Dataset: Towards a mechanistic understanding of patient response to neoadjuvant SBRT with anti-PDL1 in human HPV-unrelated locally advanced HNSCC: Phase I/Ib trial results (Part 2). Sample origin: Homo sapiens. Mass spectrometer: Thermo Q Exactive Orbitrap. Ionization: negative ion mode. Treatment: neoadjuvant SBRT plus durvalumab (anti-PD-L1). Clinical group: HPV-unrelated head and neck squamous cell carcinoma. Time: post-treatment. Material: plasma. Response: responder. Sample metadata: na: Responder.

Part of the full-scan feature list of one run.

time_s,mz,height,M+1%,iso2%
101,167.056,5.8e3,-,-
101,116.971,5.5e3,-,-
101,83.049,5.1e3,-,-
101,303.952,4.6e3,-,-
101,130.956,6.1e3,-,-
102,180.066,5.7e3,-,-
102,434.724,5.2e3,-,-
102,146.965,1.0e4,-,-
102,119.946,8.6e3,-,-
102,176.959,8.2e3,-,-
103,130.086,3.0e4,-,-
103,207.926,1.5e4,-,-
103,122.035,1.3e5,-,-
103,107.024,1.3e5,-,-
103,115.919,1.2e5,-,-
103,125.034,9.5e4,-,-
103,121.039,7.2e4,-,-
103,164.071,6.9e4,-,-
103,131.070,6.9e4,-,-
103,193.910,5.6e4,-,-
103,137.034,5.4e4,-,-
103,206.861,4.6e4,-,-
103,101.034,4.6e4,-,-
103,119.024,3.2e4,-,-
103,139.050,3.2e4,-,-
103,145.061,3.0e4,-,-
103,215.092,2.8e4,-,-
103,180.033,2.6e4,-,-
103,134.046,1.8e4,-,-
103,73.015,1.7e4,-,-
103,84.019,1.7e4,-,-
103,158.955,1.6e4,-,-
103,185.154,1.5e4,-,-
103,169.061,1.4e4,-,-
103,187.062,1.4e4,-,-
103,227.916,1.4e4,-,-
103,193.072,1.3e4,-,-
104,117.927,1.7e5,-,-
104,115.075,1.7e5,-,-
104,110.035,1.6e5,-,-
104,136.050,1.6e5,-,-
104,116.049,1.5e5,-,-
104,157.122,1.4e5,11,-
104,148.050,1.2e5,-,-
104,100.932,1.1e5,-,-
104,213.113,1.1e5,-,-
104,123.055,1.1e5,-,-
104,82.040,1.1e5,-,-
104,72.008,9.5e4,-,-
104,160.934,8.3e4,-,-
104,105.044,7.3e4,-,-
104,128.958,7.0e4,-,-
104,243.124,6.8e4,-,-
104,114.933,6.7e4,-,-
104,255.233,6.6e4,21,-
104,333.041,6.6e4,-,-
104,144.922,6.6e4,-,-
104,138.066,6.3e4,-,-
104,140.045,5.9e4,-,-
104,114.018,5.9e4,-,-
104,100.039,5.9e4,-,-
104,171.138,5.8e4,-,-
104,185.081,5.7e4,-,-
104,189.112,5.6e4,-,-
104,98.035,5.4e4,-,-
104,118.925,4.5e4,-,-
104,65.997,4.4e4,-,-
104,99.924,4.1e4,-,-
104,170.081,3.8e4,-,-
104,229.108,3.6e4,-,-
104,94.028,3.6e4,-,-
104,110.023,3.4e4,-,-
104,112.039,3.4e4,-,-
104,273.134,3.3e4,-,-
104,244.931,3.3e4,-,-
104,164.045,3.3e4,-,-
104,92.973,2.9e4,-,-
104,104.024,2.9e4,-,-
104,166.061,2.8e4,-,-
104,135.055,2.5e4,-,-
104,151.050,2.5e4,-,-
104,79.029,2.4e4,-,-
104,111.055,2.3e4,-,-
104,231.937,2.3e4,-,-
104,81.044,2.2e4,-,-
104,217.107,2.2e4,-,-
104,270.812,2.2e4,-,-
104,196.910,2.1e4,-,-
104,159.938,2.0e4,-,-
104,141.054,1.9e4,-,-
104,84.021,1.8e4,-,-
104,156.066,1.7e4,-,-
104,69.016,1.6e4,-,-
104,183.066,1.6e4,-,-
104,244.155,1.5e4,-,-
104,213.077,1.5e4,-,-
104,272.150,1.4e4,-,-
104,104.011,1.4e4,-,-
104,151.061,1.4e4,-,-
104,199.170,1.3e4,-,-
104,114.038,1.3e4,-,-
104,167.070,1.3e4,-,-
104,88.011,1.2e4,-,-
104,225.059,1.5e5,-,-
104,143.070,1.4e5,-,-
104,174.055,1.2e5,-,-
104,156.102,1.2e5,-,-
104,232.059,9.0e4,-,-
104,310.658,8.7e4,-,-
104,101.059,8.1e4,-,-
104,186.113,7.1e4,-,-
104,179.057,7.0e4,-,-
104,227.092,4.0e4,-,-
104,215.009,3.3e4,-,-
104,218.996,3.0e4,-,-
104,149.046,2.8e4,-,-
104,242.139,2.8e4,-,-
104,294.812,2.1e4,-,-
104,113.059,1.9e4,-,-
104,285.134,1.7e4,-,-
104,175.097,1.6e4,-,-
104,108.044,1.3e4,-,-
105,225.069,1.6e5,-,-
105,190.948,1.6e5,-,-
105,269.151,1.4e5,-,-
105,541.266,1.2e5,-,-
105,539.250,1.0e5,-,-
105,171.047,2.9e4,-,-
105,287.612,2.2e4,-,-
105,201.077,1.6e4,-,-
105,89.013,1.5e4,-,-
105,67.029,1.5e4,-,-
105,139.039,1.1e4,-,-
105,79.955,1.7e5,-,-
105,279.614,1.7e5,-,-
105,624.339,1.6e5,-,-
105,155.070,1.6e5,-,-
105,385.169,1.5e5,-,-
105,158.118,1.5e5,-,-
105,528.264,7.6e4,-,-
105,258.171,7.2e4,-,-
105,336.657,6.0e4,-,-
105,362.157,4.7e4,-,-
105,467.156,4.5e4,-,-
105,525.270,2.8e4,-,-
105,241.108,2.4e4,-,-
105,138.018,1.6e4,-,-
105,227.201,1.5e4,-,-
105,162.019,1.4e4,-,-
105,346.993,1.3e4,-,-
105,188.006,1.7e5,-,-
105,146.960,1.6e5,-,-
105,223.110,1.5e5,-,-
105,185.074,1.4e5,-,-
105,462.177,9.0e4,-,-
105,254.994,6.7e4,-,-
105,198.113,6.6e4,-,-
105,261.134,5.3e4,-,-
105,209.094,4.5e4,-,-
105,283.119,3.4e4,-,-
105,166.923,3.0e4,-,-
105,125.096,2.6e4,-,-
105,115.006,2.5e4,-,-
105,232.975,2.2e4,-,-
105,136.039,1.5e4,-,-
106,257.139,1.4e5,16,-
106,192.082,1.3e5,-,-
106,217.003,1.2e5,-,-
106,200.129,1.2e5,-,-
106,221.094,1.1e5,-,-
106,130.065,1.1e5,-,-
106,164.926,1.0e5,-,-
106,149.936,8.6e4,-,-
106,153.091,8.4e4,-,-
106,146.938,7.9e4,-,-
106,146.922,7.5e4,-,-
106,190.928,6.9e4,-,-
106,160.938,6.6e4,-,-
106,148.039,6.4e4,-,-
106,199.097,6.0e4,-,-
106,193.926,6.0e4,-,-
106,145.086,5.7e4,-,-
106,197.081,5.4e4,-,-
106,204.943,4.9e4,-,-
106,415.197,4.8e4,-,-
106,242.943,4.7e4,-,-
106,192.928,4.5e4,-,-
106,160.953,4.3e4,-,-
106,235.973,3.9e4,-,-
106,221.957,3.8e4,-,-
106,218.959,3.2e4,-,-
106,148.918,3.1e4,-,-
106,147.920,2.9e4,-,-
106,207.065,2.8e4,-,-
106,122.024,2.8e4,-,-
106,178.948,2.6e4,-,-
106,155.107,2.2e4,-,-
106,194.924,2.2e4,-,-
106,162.933,2.1e4,-,-
106,181.086,2.0e4,-,-
106,299.150,1.9e4,-,-
106,178.942,1.7e4,-,-
106,148.949,1.5e4,-,-
106,208.940,1.4e4,-,-
106,512.269,1.6e5,43,-
106,259.155,1.2e5,-,-
106,172.993,1.1e5,-,-
106,331.176,1.1e5,-,-
106,328.162,1.0e5,-,-
106,271.155,6.2e4,-,-
106,234.976,4.5e4,-,-
106,177.967,3.8e4,-,-
106,269.140,3.5e4,-,-
106,163.951,3.5e4,-,-
106,207.941,2.7e4,-,-
106,241.057,2.6e4,-,-
106,565.302,2.4e4,-,-
106,287.063,1.9e4,-,-
106,329.160,1.7e4,-,-
106,217.144,1.7e4,-,-
106,236.971,1.6e4,-,-
107,413.200,1.3e5,-,-
107,231.123,1.2e5,-,-
107,223.097,8.0e4,-,-
107,627.375,5.4e4,-,-
107,312.176,5.0e4,-,-
107,90.932,3.2e4,-,-
107,231.160,2.3e4,-,-
107,342.000,2.0e4,-,-
107,91.930,1.9e4,-,-
107,267.124,1.6e4,-,-
107,179.107,1.6e4,-,-
107,161.063,1.4e4,-,-
107,311.150,1.2e4,-,-
107,443.156,1.2e5,-,-
107,183.102,8.0e4,-,-
107,464.302,7.4e4,-,-
107,179.071,5.6e4,-,-
107,222.113,5.3e4,-,-
107,217.017,4.6e4,-,-
107,321.147,4.3e4,-,-
107,567.317,3.8e4,-,-
107,195.066,3.8e4,-,-
107,465.249,3.1e4,-,-
107,151.075,2.6e4,-,-
107,237.077,2.2e4,-,-
107,139.075,1.9e4,-,-
107,127.112,1.7e4,-,-
107,181.123,1.1e4,-,-
108,227.038,1.5e5,-,-
108,201.113,1.2e5,-,-
108,141.091,8.1e4,-,-
108,175.079,5.3e4,-,-
108,255.115,4.1e4,-,-
108,93.000,2.6e4,-,-
108,307.029,2.3e4,-,-
108,262.123,1.4e5,28,-
108,248.080,1.3e5,23,-
108,115.919,1.2e5,-,-
108,180.102,4.9e4,-,-
108,341.003,2.0e4,-,-
108,180.972,1.5e4,-,-
108,163.839,1.1e4,-,-
109,471.242,1.1e5,-,-
109,225.113,7.6e4,-,-
109,375.185,5.6e4,-,-
109,363.061,5.4e4,-,-
109,300.044,4.6e4,-,-
109,377.022,3.7e4,-,-
109,235.117,3.7e4,-,-
109,301.041,3.6e4,-,-
109,446.291,3.6e4,-,-
109,353.032,2.9e4,-,-
109,287.150,2.3e4,-,-
109,273.171,2.2e4,-,-
109,209.085,2.2e4,-,-
109,76.968,1.8e4,-,-
109,307.053,1.7e4,-,-
109,611.380,1.5e4,-,-
109,165.836,1.2e4,-,-
109,307.065,1.0e4,-,-
109,397.205,1.8e5,-,-
109,221.067,1.4e5,-,-
109,437.055,1.3e5,-,-
109,345.050,1.1e5,16,-
109,343.140,9.1e4,-,-
109,297.134,7.1e4,-,-
109,498.290,5.7e4,-,-
109,427.216,5.3e4,-,-
109,211.097,4.4e4,-,-
109,160.935,4.3e4,-,-
109,363.943,3.5e4,-,-
109,168.102,3.1e4,-,-
109,347.163,2.9e4,-,-
109,339.003,2.6e4,-,-
109,365.939,2.5e4,-,-
109,297.065,2.4e4,-,-
109,359.172,1.7e4,-,-
109,196.842,1.6e4,-,-
109,223.101,1.4e4,-,-
109,167.107,1.4e4,-,-
109,94.924,1.3e4,-,-
109,261.026,1.3e4,-,-
109,205.086,1.3e4,-,-
109,169.833,1.2e4,-,-
109,716.265,1.1e4,-,-
109,281.088,1.0e4,-,-
109,89.013,1.0e4,-,-
109,198.839,1.0e4,-,-
109,327.181,9.7e3,-,-
109,135.970,9.3e3,-,-
109,194.905,8.8e3,-,-
110,144.922,6.6e4,-,-
110,267.073,5.5e4,-,-
110,443.141,4.3e4,29,-
110,165.055,3.6e4,-,-
110,237.113,3.3e4,-,-
110,276.054,2.9e4,-,-
110,197.118,2.2e4,-,-
110,295.155,2.2e4,-,-
110,283.155,1.9e4,-,-
110,302.073,1.7e4,-,-
110,255.822,1.1e4,-,-
110,129.029,1.1e4,-,-
110,113.059,1.1e4,-,-
110,278.051,9.7e3,-,-
110,526.315,9.1e3,-,-
110,246.905,1.8e5,-,-
110,244.908,1.8e5,-,-
110,149.060,1.4e5,-,-
110,143.107,9.9e4,-,-
110,220.941,9.4e4,-,-
110,199.133,8.9e4,-,-
110,564.331,8.3e4,36,-
110,517.244,6.8e4,-,-
110,165.091,6.1e4,-,-
110,590.347,3.9e4,33,-
110,399.919,3.7e4,-,-
110,401.916,3.7e4,-,-
110,171.946,1.9e4,-,-
110,403.913,1.7e4,-,-
110,177.055,1.5e4,-,-
110,205.107,1.5e4,-,-
110,251.113,1.4e4,-,-
110,604.362,1.3e4,-,-
110,305.033,1.3e4,-,-
110,159.938,1.2e4,-,-
110,167.836,1.2e4,-,-
110,403.252,1.1e4,-,-
110,279.048,1.0e4,-,-
110,245.176,9.9e3,-,-
110,552.331,9.3e3,-,-
110,335.021,8.9e3,-,-
110,146.024,1.7e5,8,-
110,227.129,1.6e5,14,-
110,507.223,1.2e5,-,-
110,136.890,9.8e4,-,-
110,253.108,6.7e4,-,-
110,135.044,4.8e4,-,-
110,195.102,4.0e4,-,-
110,151.039,3.6e4,-,-
110,135.894,3.5e4,-,-
110,153.868,3.1e4,-,-
110,578.347,2.7e4,-,-
110,155.865,2.2e4,-,-
110,265.093,2.1e4,-,-
110,158.911,2.0e4,-,-
110,132.899,1.5e4,-,-
110,132.867,1.5e4,-,-
110,222.065,1.4e4,-,-
110,329.109,1.4e4,-,-
110,199.170,1.2e4,-,-
110,137.891,1.2e4,-,-
110,152.967,1.1e4,-,-
111,187.133,1.2e5,-,-
111,240.095,6.9e4,-,-
111,267.124,2.3e4,-,-
111,287.186,1.7e4,-,-
111,341.197,9.4e3,-,-
111,290.197,1.2e5,-,-
111,455.247,5.3e4,-,-
111,272.187,3.8e4,-,-
111,249.113,2.4e4,-,-
112,435.202,9.7e4,-,-
112,251.129,5.1e4,-,-
112,165.040,1.9e5,-,-
112,283.104,9.9e4,8,-
112,237.098,9.0e4,-,-
112,161.099,5.9e4,-,-
112,555.350,4.6e4,19,-
112,530.302,4.4e4,24,27
112,222.120,3.6e4,-,-
112,359.066,3.4e4,23,-
112,135.944,3.1e4,-,-
112,239.128,3.1e4,-,-
112,182.988,2.4e4,-,-
112,123.901,2.4e4,-,-
112,297.171,2.2e4,-,-
112,209.118,2.2e4,-,-
112,301.166,2.1e4,-,-
